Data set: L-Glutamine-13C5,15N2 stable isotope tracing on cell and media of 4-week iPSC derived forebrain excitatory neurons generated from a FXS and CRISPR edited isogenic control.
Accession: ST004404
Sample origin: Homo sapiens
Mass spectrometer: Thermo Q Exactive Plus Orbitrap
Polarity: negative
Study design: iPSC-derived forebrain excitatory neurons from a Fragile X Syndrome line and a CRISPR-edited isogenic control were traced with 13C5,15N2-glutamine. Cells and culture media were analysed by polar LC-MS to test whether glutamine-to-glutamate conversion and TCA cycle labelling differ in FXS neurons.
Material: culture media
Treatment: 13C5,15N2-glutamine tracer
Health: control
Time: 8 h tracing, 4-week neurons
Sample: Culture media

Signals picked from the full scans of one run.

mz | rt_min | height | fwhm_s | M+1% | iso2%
118.004 | 10.49 | 4.5e5 | 13 | - | -
185.046 | 10.49 | 4.3e5 | 12 | - | -
172.051 | 10.49 | 4.1e5 | 13 | - | -
115.014 | 10.49 | 4.0e5 | 9 | - | -
180.077 | 10.49 | 3.7e5 | 22 | - | -
149.035 | 10.49 | 3.6e5 | 16 | - | -
209.030 | 10.49 | 3.4e5 | 14 | - | -
219.088 | 10.49 | 3.4e5 | 12 | - | -
100.003 | 10.49 | 3.0e5 | 12 | - | -
123.030 | 10.49 | 2.9e5 | 16 | - | -
126.030 | 10.49 | 2.9e5 | 22 | - | -
153.030 | 10.49 | 2.8e5 | 16 | - | -
117.045 | 10.49 | 2.8e5 | 13 | - | -
94.040 | 10.49 | 2.8e5 | 12 | - | -
155.045 | 10.49 | 2.8e5 | 19 | - | -
215.068 | 10.49 | 2.2e5 | 13 | - | -
153.066 | 10.49 | 2.2e5 | 14 | - | -
112.003 | 10.49 | 1.9e5 | 10 | - | -
167.045 | 10.49 | 1.8e5 | 10 | - | -
174.030 | 10.49 | 1.6e5 | 20 | - | -
240.100 | 10.49 | 1.6e5 | 6 | - | -
192.041 | 10.49 | 1.5e5 | 10 | - | -
195.067 | 10.49 | 1.5e5 | 20 | - | -
192.088 | 10.49 | 1.4e5 | 13 | - | -
139.061 | 10.49 | 1.4e5 | 14 | - | -
247.095 | 10.49 | 1.4e5 | 4 | - | -
249.089 | 10.50 | 1.4e5 | 13 | - | -
198.078 | 10.52 | 1.2e6 | 13 | 10 | -
138.066 | 10.52 | 1.2e6 | 22 | - | -
116.024 | 10.52 | 1.1e6 | 13 | - | -
146.071 | 10.52 | 1.1e6 | 22 | - | -
164.046 | 10.52 | 1.1e6 | 12 | - | -
111.019 | 10.52 | 1.1e6 | 17 | - | -
173.082 | 10.52 | 1.1e6 | 16 | - | -
216.089 | 10.52 | 1.1e6 | 12 | - | -
133.040 | 10.52 | 1.1e6 | 13 | - | -
152.046 | 10.52 | 1.0e6 | 12 | - | -
190.073 | 10.52 | 1.0e6 | 22 | - | -
158.046 | 10.52 | 9.7e5 | 13 | - | -
123.019 | 10.52 | 9.0e5 | 12 | - | -
